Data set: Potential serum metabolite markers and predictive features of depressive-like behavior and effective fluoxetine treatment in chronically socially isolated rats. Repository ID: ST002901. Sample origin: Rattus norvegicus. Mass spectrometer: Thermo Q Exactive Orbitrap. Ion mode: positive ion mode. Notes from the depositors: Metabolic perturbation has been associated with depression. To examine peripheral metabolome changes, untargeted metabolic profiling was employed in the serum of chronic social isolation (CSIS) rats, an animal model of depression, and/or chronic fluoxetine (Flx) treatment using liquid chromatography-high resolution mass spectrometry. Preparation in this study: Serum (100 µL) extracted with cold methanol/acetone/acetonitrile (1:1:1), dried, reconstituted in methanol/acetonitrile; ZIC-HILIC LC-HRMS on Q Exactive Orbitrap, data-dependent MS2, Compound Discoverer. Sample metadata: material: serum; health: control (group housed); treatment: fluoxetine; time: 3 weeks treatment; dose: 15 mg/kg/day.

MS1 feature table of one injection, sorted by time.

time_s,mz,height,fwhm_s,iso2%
254,262.147,1.2e5,13,-
254,184.169,8.7e4,13,-
254,272.258,7.4e4,13,-
254,174.076,4.7e4,13,-
254,63.044,3.2e4,36,-
254,538.259,2.6e4,23,-
258,232.154,3.1e5,13,-
258,205.133,7.6e4,17,-
258,163.123,2.9e4,26,-
261,362.326,1.2e6,20,-
261,496.272,7.2e4,17,-
261,293.131,3.2e4,30,-
261,489.277,2.4e4,17,-
264,531.309,5.7e5,20,-
264,146.060,1.0e5,26,-
264,83.069,8.0e4,40,-
264,240.195,5.8e4,20,-
264,256.263,5.1e4,13,-
264,651.344,3.5e4,23,-
264,208.169,2.2e4,17,-
264,83.046,1.8e4,13,-
268,178.134,1.6e5,16,-
268,526.191,1.5e5,16,-
268,233.113,1.0e5,20,-
268,137.046,9.1e4,13,-
268,251.077,6.9e4,17,-
268,68.567,6.5e4,13,-
268,161.107,3.9e4,20,-
268,449.210,3.8e4,20,-
268,409.178,3.4e4,13,-
268,247.128,3.4e4,16,-
268,187.107,2.3e4,17,-
268,298.346,2.1e4,63,-
268,139.123,1.9e4,23,-
271,144.982,1.4e6,26,-
271,150.055,7.5e5,69,-
271,83.063,4.7e5,23,-
271,423.230,3.9e5,16,-
271,138.127,2.5e5,16,-
271,265.129,1.4e5,23,-
271,400.115,1.4e5,30,36
271,229.118,1.1e5,16,-
271,244.227,7.7e4,26,-
271,304.128,7.5e4,16,-
271,278.211,6.8e4,20,-
271,368.352,6.4e4,43,-
271,61.041,6.2e4,53,-
271,279.115,5.4e4,13,-
271,305.086,5.2e4,33,-
271,206.048,3.6e4,46,-
271,211.108,3.2e4,40,-
271,166.065,3.2e4,36,-
271,597.285,3.2e4,13,-
271,396.186,2.9e4,16,-
271,273.105,2.2e4,33,-
271,186.076,2.1e4,17,-
271,432.310,1.8e4,23,-
271,286.237,1.8e4,33,-
274,168.065,6.4e5,69,-
274,88.039,6.3e5,30,-
274,449.246,5.8e5,17,-
274,329.109,5.1e5,20,10
274,342.336,3.1e5,30,-
274,230.247,2.6e5,17,-
274,334.294,2.4e5,17,-
274,423.194,2.2e5,17,-
274,196.169,2.1e5,17,-
274,370.367,1.6e5,30,-
274,267.133,1.1e5,20,-
274,132.044,9.1e4,20,-
274,248.102,8.2e4,17,-
274,188.070,7.2e4,20,-
274,285.143,7.1e4,26,-
274,434.383,6.0e4,13,-
274,862.622,5.1e4,23,-
274,309.155,4.6e4,17,-
274,100.039,4.4e4,156,-
274,200.091,4.2e4,20,-
274,248.112,4.1e4,13,-
274,123.080,4.0e4,40,-
274,328.320,3.8e4,30,-
274,272.123,3.5e4,17,-
274,236.201,3.2e4,20,-
274,281.106,3.0e4,20,-
274,71.060,2.9e4,66,-
274,338.231,2.8e4,16,-
274,132.081,2.6e4,30,-
274,228.232,2.4e4,20,-
274,198.087,2.4e4,13,-
274,226.144,2.2e4,26,-
274,121.101,2.1e4,20,-
274,61.048,2.0e4,73,-
274,277.200,1.8e4,40,-
278,498.287,9.1e5,23,-
278,515.314,7.0e5,30,-
278,312.129,5.9e5,16,-
278,317.185,4.6e5,20,-
278,175.086,4.0e5,23,-
278,248.069,3.8e5,20,-
278,180.088,3.3e5,16,-
278,98.060,2.8e5,143,-
278,268.103,2.8e5,16,-
278,134.055,1.2e5,16,-
278,369.383,1.1e5,13,-
278,139.131,6.7e4,13,-
278,134.064,5.6e4,23,-
278,600.373,5.4e4,20,-
278,230.211,4.2e4,20,-
278,183.068,3.7e4,23,-
278,227.138,3.5e4,26,-
278,306.100,2.8e4,17,-
278,649.329,1.8e4,20,-
281,237.105,4.9e5,16,-
281,462.266,3.4e5,23,-
281,480.277,3.0e5,23,-
281,151.086,2.7e5,23,-
281,118.065,1.9e5,23,-
281,150.127,1.9e5,16,-
281,708.141,1.8e5,13,-
281,478.105,1.8e5,20,-
281,231.043,1.1e5,20,-
281,106.065,1.1e5,20,-
281,728.322,8.1e4,20,-
281,133.052,6.0e4,23,-
281,61.041,5.3e4,36,-
281,461.078,4.4e4,13,-
281,135.057,4.2e4,20,-
281,157.076,4.0e4,16,-
281,169.076,3.6e4,20,-
281,255.210,2.2e4,13,-
281,595.270,2.0e4,13,-
284,406.352,2.2e5,13,-
284,136.039,1.7e5,20,-
284,151.123,1.7e5,23,-
284,245.091,1.4e5,23,-
284,131.045,1.2e5,13,-
284,154.050,9.1e4,23,-
284,234.006,6.3e4,20,-
284,61.042,5.8e4,30,-
284,367.339,3.6e4,50,-
284,558.319,3.3e4,20,-
284,156.042,3.0e4,26,-
284,214.016,2.4e4,26,-
284,330.165,2.4e4,16,-
284,105.045,2.3e4,53,-
284,364.095,2.3e4,13,-
284,194.092,1.9e4,13,-
287,262.237,1.1e6,16,-
287,121.039,6.1e5,16,-
287,297.101,4.5e5,23,-
287,306.263,2.5e5,16,-
287,182.154,2.4e5,16,-
287,184.097,2.1e5,16,-
287,636.330,1.3e5,13,-
287,160.133,1.1e5,13,-
287,199.144,7.2e4,20,-
287,645.322,5.0e4,30,-
287,520.269,4.8e4,26,-
287,338.341,4.2e4,40,-
287,549.301,3.7e4,23,-
287,93.045,3.3e4,46,-
287,300.289,3.0e4,36,-
287,253.025,2.4e4,20,-
287,134.071,2.3e4,30,-
287,370.330,2.2e4,16,-
287,285.334,2.2e4,36,-
287,420.331,2.1e4,50,-
287,276.097,2.0e4,20,-
287,196.096,2.0e4,20,-
287,183.091,1.9e4,16,-
287,99.063,1.9e4,60,-
291,137.046,2.8e5,13,-
291,240.114,2.2e5,20,-
291,191.081,2.0e5,13,-
291,140.047,8.0e4,13,-
291,308.117,8.0e4,23,-
291,242.112,7.4e4,20,-
291,345.122,4.0e4,20,-
291,372.346,4.0e4,13,-
291,257.980,3.2e4,16,-
291,159.124,2.9e4,26,-
291,532.274,2.5e4,16,-
291,145.069,1.9e4,16,-
294,125.107,5.8e4,33,-
297,225.123,4.8e5,17,-
297,280.154,9.3e4,16,-
297,137.059,5.9e4,17,-
297,552.206,5.1e4,20,-
297,252.195,4.6e4,20,-
297,201.990,2.0e4,46,-
301,219.174,9.0e5,13,-
301,116.070,7.4e5,53,-
301,88.039,7.2e5,17,-
301,132.102,6.2e5,27,-
301,194.066,5.4e5,17,-
301,177.039,5.3e5,20,-
301,325.084,3.4e5,23,-
301,86.060,3.2e5,199,-
301,88.076,2.4e5,63,-
301,243.133,1.8e5,17,-
